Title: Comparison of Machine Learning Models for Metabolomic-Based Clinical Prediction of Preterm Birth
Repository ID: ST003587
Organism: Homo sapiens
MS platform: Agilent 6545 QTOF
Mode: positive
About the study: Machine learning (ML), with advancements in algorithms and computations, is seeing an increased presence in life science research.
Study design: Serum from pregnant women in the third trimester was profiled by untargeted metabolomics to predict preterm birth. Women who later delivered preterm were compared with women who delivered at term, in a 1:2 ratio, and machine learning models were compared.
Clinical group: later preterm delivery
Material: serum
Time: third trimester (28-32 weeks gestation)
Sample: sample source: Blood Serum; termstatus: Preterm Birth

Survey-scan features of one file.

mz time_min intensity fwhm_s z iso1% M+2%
399.174 10.38 1.1e3 4 1 26 -
416.165 10.38 8.0e2 3 - - -
335.181 10.38 7.2e2 4 - - -
354.262 10.38 7.3e2 5 - - -
224.093 10.38 6.1e2 3 - - -
519.832 10.39 1.7e3 13 - - -
528.408 10.39 5.2e2 3 - - -
533.364 10.40 2.1e3 4 1 23 -
285.153 10.40 1.4e3 4 2 43 -
516.853 10.40 9.7e2 13 - - -
548.378 10.40 8.5e2 3 - - -
531.352 10.40 2.0e3 3 1 22 -
781.526 10.41 1.5e3 11 - - -
636.404 10.41 1.3e3 13 - - -
285.203 10.41 7.0e2 4 - - -
402.258 10.42 2.3e3 12 2 39 -
365.135 10.42 9.3e2 4 - - -
513.340 10.42 6.3e2 3 - - -
508.338 10.42 5.8e2 10 - - -
569.299 10.42 4.8e2 3 - - -
341.207 10.42 4.0e2 6 - - -
263.198 10.42 8.6e2 14 - - -
484.383 10.43 6.0e2 3 - - -
517.355 10.43 5.9e2 11 - - -
247.226 10.44 6.6e2 4 - - -
289.640 10.44 9.7e2 5 - - -
308.278 10.44 4.1e2 5 - - -
782.529 10.45 5.8e2 11 - - -
440.356 10.45 5.0e2 5 - - -
317.208 10.45 4.5e2 3 - - -
292.284 10.45 4.1e2 3 - - -
290.639 10.45 5.2e2 6 - - -
396.330 10.45 4.6e2 3 - - -
520.334 10.46 6.9e2 16 - - -
636.905 10.46 6.8e2 14 - - -
606.306 10.46 4.9e2 5 - - -
352.304 10.46 4.0e2 3 - - -
545.379 10.47 1.5e3 4 1 33 -
104.107 10.48 8.5e2 6 - - -
327.249 10.48 1.1e3 5 - - -
300.090 10.49 7.6e2 4 - - -
418.740 10.49 5.8e2 3 - - -
502.325 10.49 5.2e2 5 - - -
497.241 10.49 4.8e2 4 - - -
459.293 10.49 2.3e3 3 1 24 -
482.359 10.49 1.8e3 7 1 24 -
480.343 10.49 1.6e3 6 - - -
277.179 10.49 1.6e3 4 - - -
476.320 10.49 1.6e3 3 1 30 -
318.062 10.49 7.0e2 4 - - -
249.124 10.50 1.4e3 4 2 30 -
504.347 10.50 1.3e3 5 1 33 -
259.064 10.50 9.4e2 4 - - -
367.148 10.50 8.6e2 4 - - -
178.581 10.50 7.0e2 5 - - -
361.131 10.50 6.6e2 4 - - -
503.257 10.50 6.1e2 3 - - -
175.111 10.50 5.8e2 4 - - -
199.094 10.50 2.3e3 4 2 24 -
57.069 10.50 1.4e3 5 - - -
203.107 10.50 1.4e3 4 - - -
331.223 10.50 1.1e3 8 - - -
614.892 10.50 9.0e2 13 - - -
260.657 10.51 4.9e2 7 - - -
324.243 10.51 6.4e2 4 - - -
547.380 10.53 1.3e3 8 - - -
495.341 10.53 5.5e2 15 - - -
101.071 10.53 4.6e2 102 - - -
614.391 10.54 1.5e3 13 - - -
498.321 10.54 5.8e2 14 - - -
138.980 10.54 4.3e2 70 - - -
611.913 10.55 5.1e2 14 - - -
298.345 10.55 4.7e2 26 - - -
494.840 10.55 9.1e2 14 - - -
380.245 10.55 6.2e2 11 - - -
313.213 10.56 4.5e2 6 - - -
737.500 10.56 1.9e3 11 - - -
283.224 10.56 9.7e2 5 - - -
486.327 10.56 4.8e2 12 - - -
615.394 10.56 4.3e2 12 - - -
321.238 10.57 4.1e2 5 - - -
738.503 10.59 7.2e2 11 - - -
397.198 10.59 5.2e2 4 - - -
592.880 10.60 1.1e3 14 2 40 -
472.827 10.61 9.7e2 12 2 53 -
415.301 10.61 4.3e2 16 - - -
592.378 10.62 1.6e3 14 - - -
399.198 10.63 7.4e2 4 - - -
589.900 10.63 5.9e2 14 2 85 -
335.181 10.64 4.7e2 4 - - -
69.994 10.64 2.8e3 208 - - -
317.208 10.64 7.3e2 3 - - -
421.231 10.65 2.1e3 3 1 20 -
277.179 10.65 1.8e3 4 - - -
178.580 10.65 1.3e3 4 2 29 -
262.143 10.65 6.0e2 3 - - -
399.249 10.65 5.6e2 3 - - -
464.312 10.66 1.4e3 6 1 20 -
199.093 10.66 9.8e2 3 - - -
335.218 10.68 5.7e2 7 - - -
140.951 10.69 6.6e2 81 - - -
687.438 10.69 4.4e2 12 - - -
92.006 10.70 4.7e2 38 - - -
693.474 10.70 1.7e3 10 - - -
283.224 10.70 8.2e2 6 - - -
311.197 10.71 8.4e2 6 - - -
570.866 10.72 1.3e3 13 - - -
371.275 10.72 9.7e2 9 - - -
567.887 10.72 8.3e2 11 - - -
570.365 10.74 2.0e3 13 1 26 -
694.477 10.74 5.1e2 12 - - -
503.354 10.74 5.2e2 6 - - -
568.389 10.74 4.3e2 13 - - -
454.295 10.75 5.2e2 11 - - -
883.594 10.75 4.6e2 12 - - -
450.814 10.76 8.5e2 12 - - -
397.197 10.76 5.4e2 4 - - -
354.262 10.77 5.8e2 4 - - -
546.375 10.79 4.8e2 13 - - -
145.955 10.79 4.0e2 7 - - -
548.853 10.80 1.3e3 11 - - -
335.124 10.80 1.2e3 4 - - -
367.187 10.80 1.2e3 5 1 25 -
548.352 10.81 2.3e3 12 1 25 -
281.172 10.81 8.9e2 6 - - -
567.348 10.81 6.1e2 4 - - -
665.425 10.82 5.7e2 15 2 102 -
124.964 10.84 8.7e2 108 - - -
545.874 10.84 7.9e2 10 - - -
508.374 10.84 6.7e2 8 - - -
295.165 10.84 7.4e2 4 - - -
409.197 10.85 2.5e3 3 1 23 -
431.780 10.87 9.3e2 10 2 46 -
649.448 10.88 1.0e3 11 1 31 -
428.801 10.88 5.4e2 12 2 58 -
431.279 10.90 1.9e3 12 - - -
643.412 10.90 7.7e2 12 - - -
314.304 10.90 6.5e2 4 - - -
839.568 10.90 7.0e2 11 - - -
402.262 10.90 4.6e2 2 - - -
354.262 10.91 1.6e3 2 - - -
341.152 10.91 6.7e2 4 - - -
329.207 10.91 6.5e2 5 - - -
239.131 10.91 4.7e2 4 - - -
339.156 10.91 1.7e3 4 - - -
292.232 10.91 8.5e2 5 - - -
495.292 10.92 2.8e3 3 1 18 -
643.913 10.92 5.3e2 14 - - -
319.223 10.92 4.3e2 25 - - -
526.339 10.93 2.3e3 12 1 20 -
324.216 10.94 2.7e3 4 1 19 -
579.290 10.94 1.5e3 4 1 31 -
280.160 10.94 7.2e2 5 - - -
149.023 10.95 2.5e3 5 - - -
524.362 10.95 4.9e2 12 - - -
409.197 10.96 2.7e3 5 1 21 -
411.092 10.96 1.2e3 3 1 34 -
523.861 10.97 8.1e2 12 - - -
526.840 10.97 1.2e3 13 - - -
618.921 10.97 4.2e2 9 - - -
445.293 10.97 4.0e2 3 - - -
621.900 10.99 7.1e2 13 - - -
315.228 11.00 7.1e2 9 - - -
313.213 11.00 4.5e2 20 - - -
591.406 11.02 5.4e2 5 - - -
621.399 11.03 1.1e3 10 - - -
547.380 11.03 6.6e2 5 - - -
279.156 11.04 2.7e3 4 1 14 -
354.262 11.04 9.6e2 4 - - -
353.207 11.04 9.6e2 3 - - -
501.848 11.04 7.0e2 13 - - -
309.206 11.04 4.3e2 3 - - -
409.265 11.05 1.0e3 12 2 57 -
795.542 11.05 8.1e2 10 - - -
504.326 11.06 2.3e3 11 2 51 -
503.354 11.07 1.0e3 4 - - -
605.421 11.07 4.7e2 9 - - -
331.223 11.08 9.8e2 5 - - -
596.908 11.08 4.0e2 12 - - -
505.329 11.08 4.6e2 12 - - -
327.228 11.09 2.1e3 4 1 19 -
459.328 11.09 1.6e3 4 1 25 -
166.070 11.12 4.4e2 3 - - -
599.386 11.12 1.1e3 13 - - -
186.583 11.13 1.1e3 4 - - -
145.955 11.14 4.2e2 12 - - -
78.999 11.14 4.0e2 24 - - -
599.888 11.16 8.3e2 12 - - -
574.894 11.18 5.9e2 12 - - -
361.176 11.20 2.1e3 6 1 23 -
482.814 11.20 1.0e3 11 2 46 -
751.515 11.20 6.3e2 10 - - -
297.239 11.22 5.8e2 11 - - -
545.306 11.22 5.0e2 3 - - -
581.363 11.22 4.1e2 6 - - -
479.835 11.23 6.7e2 11 - - -
482.314 11.24 2.0e3 11 - - -
577.373 11.24 1.1e3 12 2 67 -
223.988 11.25 5.4e2 110 - - -
349.176 11.28 1.6e3 4 1 23 -
307.187 11.28 4.1e2 3 - - -
211.112 11.30 4.6e2 4 - - -
385.168 11.30 4.2e2 2 - - -
439.187 11.32 9.8e2 4 - - -
509.307 11.34 5.8e2 4 - - -
321.239 11.34 5.5e2 7 - - -
361.176 11.35 1.9e3 8 1 26 -
457.822 11.35 4.5e2 12 - - -
460.300 11.35 1.5e3 10 2 40 -
555.359 11.35 1.3e3 12 2 54 -
412.319 11.36 4.1e2 34 - - -
391.186 11.38 1.1e3 5 - - -
650.420 11.38 4.9e2 12 2 63 -
707.489 11.38 4.1e2 10 - - -
336.289 11.43 4.3e2 3 - - -
313.213 11.44 2.7e3 4 1 20 -
605.421 11.44 4.3e2 4 - - -
315.228 11.45 5.2e2 9 - - -
327.228 11.45 1.1e3 4 - - -
140.068 11.45 4.1e2 19 - - -
530.869 11.46 4.8e2 12 - - -
201.976 11.47 1.3e3 91 - - -
561.396 11.47 5.4e2 6 - - -
531.369 11.48 4.0e2 3 - - -
533.347 11.49 9.9e2 14 2 65 -
182.961 11.50 5.4e2 111 - - -
353.172 11.50 4.6e2 3 - - -
92.006 11.50 4.1e2 29 - - -
303.231 11.51 5.6e2 5 - - -
325.212 11.51 1.4e3 5 - - -
517.369 11.52 6.3e2 5 - - -
348.288 11.52 5.3e2 4 - - -
438.286 11.53 8.8e2 11 2 40 -
473.343 11.53 6.3e2 6 - - -
628.407 11.53 4.8e2 15 - - -
233.190 11.54 4.6e2 3 - - -
341.265 11.58 4.2e2 5 - - -
385.291 11.58 4.2e2 6 - - -
429.317 11.58 6.0e2 6 - - -
118.123 11.59 1.0e3 136 - - -
512.502 11.61 1.9e3 6 1 37 -
511.835 11.61 5.8e2 11 - - -
203.971 11.61 5.6e2 75 - - -
606.393 11.64 5.2e2 11 - - -
511.334 11.64 8.7e2 11 - - -
140.995 11.65 4.0e2 35 - - -
228.231 11.68 7.7e2 3 - - -
145.985 11.70 4.2e2 54 - - -
311.218 11.70 4.9e2 5 - - -
549.338 11.71 1.2e3 4 1 27 -
460.268 11.72 4.2e2 37 - - -
297.239 11.75 1.4e3 5 1 23 -
315.228 11.75 1.4e3 4 - - -
341.265 11.75 9.2e2 4 - - -
385.291 11.76 4.1e2 4 - - -
111.117 11.77 9.8e2 4 - - -
584.381 11.77 5.0e2 14 - - -
332.279 11.78 1.1e3 5 - - -
489.320 11.78 6.8e2 12 - - -
199.169 11.78 1.1e3 4 - - -
481.348 11.78 4.9e2 3 - - -
465.354 11.82 5.2e2 3 - - -
359.150 11.82 1.2e3 4 1 33 45
313.234 11.83 1.0e3 4 - - -
303.231 11.83 7.9e2 4 - - -
336.309 11.83 4.4e2 3 - - -
105.953 11.88 9.3e2 79 - - -
472.305 11.91 7.4e2 3 - - -
103.955 11.91 2.2e3 91 - - -
279.231 11.92 7.2e2 3 - - -
335.150 11.92 2.3e3 4 1 19 35
317.205 11.92 4.0e2 3 - - -
496.361 11.93 6.9e2 3 - - -
562.367 11.93 4.5e2 11 - - -
467.307 11.93 4.2e2 8 - - -
473.286 11.94 1.3e3 4 1 26 -
466.533 11.95 1.7e3 7 1 33 -
311.255 11.99 2.1e3 7 - - -
355.281 11.99 1.2e3 8 - - -
378.356 12.00 4.0e2 9 - - -
509.379 12.02 6.2e2 3 - - -
476.304 12.02 4.0e2 3 - - -
489.353 12.03 1.5e3 3 1 30 -
140.068 12.03 9.0e2 6 - - -
531.364 12.03 6.2e2 2 - - -
463.338 12.03 4.0e2 2 - - -
460.362 12.03 2.1e3 3 1 29 -
459.268 12.03 2.0e3 2 - - -
541.537 12.03 8.8e2 6 - - -
90.976 12.03 8.4e2 4 - - -
326.162 12.03 7.2e2 4 - - -
498.377 12.03 6.8e2 3 - - -
497.283 12.03 5.2e2 2 - - -
511.335 12.03 4.3e2 2 - - -
475.301 12.04 1.5e3 3 - - -
533.379 12.04 6.3e2 4 - - -
491.368 12.04 5.9e2 4 - - -
226.951 12.04 1.1e3 4 - - -
575.411 12.04 4.9e2 5 - - -
537.339 12.04 4.4e2 2 - - -
475.337 12.05 4.5e2 5 - - -
273.179 12.05 4.3e2 2 - - -
485.111 12.06 2.0e3 3 1 33 21
492.548 12.06 4.5e2 14 - - -
508.187 12.07 6.2e2 3 1 45 -
507.292 12.08 4.0e2 3 - - -
487.358 12.11 5.2e2 7 - - -
536.575 12.12 4.0e2 13 - - -
443.333 12.12 6.4e2 7 - - -
399.307 12.13 4.4e2 6 - - -
203.971 12.15 4.6e2 5 - - -
124.087 12.16 1.2e3 97 - - -
111.020 12.18 7.6e2 30 - - -
564.388 12.19 5.1e2 2 - - -
461.271 12.20 4.1e2 18 - - -
441.199 12.20 6.8e2 5 - - -
453.154 12.20 6.3e2 5 - - -
563.354 12.21 1.3e3 4 1 37 -
389.161 12.21 4.2e2 3 - - -
509.379 12.22 6.3e2 5 - - -
123.092 12.23 1.3e3 229 - - -
586.429 12.23 5.7e2 4 - - -
311.150 12.25 1.4e3 4 - - -
379.138 12.25 4.1e2 3 - - -
313.146 12.25 4.2e2 5 - - -
460.268 12.27 1.3e3 19 - - -
490.351 12.30 2.1e3 4 - - -
520.580 12.30 1.2e3 10 1 38 -
115.964 12.31 8.1e2 12 - - -
142.991 12.31 4.7e2 14 - - -
114.956 12.32 6.2e2 10 - - -
92.503 12.32 4.6e2 15 - - -
491.356 12.33 6.0e2 3 - - -
467.275 12.34 6.2e2 4 - - -
349.210 12.35 1.9e3 4 1 24 -
365.160 12.35 8.5e2 5 - - -
487.337 12.35 4.7e2 4 - - -
515.369 12.35 4.3e2 3 - - -
431.149 12.35 4.1e2 5 - - -
535.395 12.36 1.3e3 5 1 32 -
508.580 12.36 1.2e3 9 1 41 -
140.068 12.36 1.1e3 4 - - -
417.197 12.36 9.9e2 3 - - -
687.387 12.36 5.8e2 3 - - -
287.236 12.36 4.0e2 3 - - -
557.378 12.36 4.4e2 3 - - -
429.153 12.37 1.2e3 5 1 26 -
491.367 12.39 4.6e2 5 - - -
576.330 12.40 5.8e2 4 - - -
282.278 12.40 5.1e2 4 - - -
85.941 12.41 6.0e2 16 - - -
99.969 12.42 1.7e3 6 - - -
100.956 12.42 1.2e3 14 - - -
381.203 12.42 7.1e2 5 - - -
126.967 12.42 6.4e2 15 - - -
140.995 12.43 1.2e3 7 - - -
145.955 12.43 1.1e3 5 - - -
139.987 12.43 1.1e3 15 - - -
243.884 12.43 8.8e2 5 - - -
637.303 12.43 4.0e2 3 - - -
101.964 12.44 5.9e2 6 - - -
548.393 12.46 1.4e3 3 1 36 -
451.301 12.46 4.6e2 2 - - -
568.564 12.46 7.8e2 9 - - -
727.273 12.47 1.7e3 3 1 31 -
547.298 12.47 4.9e2 2 - - -
559.395 12.48 1.9e3 4 1 30 -
507.364 12.48 1.1e3 3 1 33 -
353.265 12.48 1.1e3 3 - - -
341.159 12.48 7.8e2 7 - - -
343.220 12.48 7.2e2 4 - - -
529.346 12.48 6.2e2 3 - - -
263.236 12.48 5.5e2 5 - - -
581.376 12.48 5.1e2 3 - - -
489.353 12.48 2.4e3 5 - - -
140.068 12.48 1.8e3 6 - - -
90.976 12.48 1.6e3 4 - - -
485.321 12.48 1.5e3 4 1 27 -
325.210 12.48 9.8e2 3 - - -
707.375 12.48 9.7e2 3 1 40 -
303.153 12.48 9.3e2 4 - - -
579.360 12.48 7.9e2 3 - - -
533.378 12.48 6.4e2 4 - - -
473.140 12.48 5.9e2 3 - - -
517.384 12.48 5.6e2 6 - - -
633.468 12.48 5.0e2 4 - - -
541.384 12.48 4.6e2 4 - - -
303.229 12.48 4.0e2 1 - - -
513.353 12.49 1.8e3 3 1 25 -
281.247 12.49 9.7e2 5 - - -
393.197 12.49 9.0e2 3 - - -
461.322 12.49 8.9e2 4 - - -
515.368 12.49 8.1e2 4 - - -
491.369 12.49 6.6e2 4 - - -
425.135 12.49 6.0e2 2 - - -
507.302 12.49 5.2e2 3 - - -
539.367 12.49 4.9e2 5 - - -
775.362 12.49 4.8e2 3 - - -
405.153 12.49 1.4e3 7 - - -
475.337 12.49 5.6e2 3 - - -
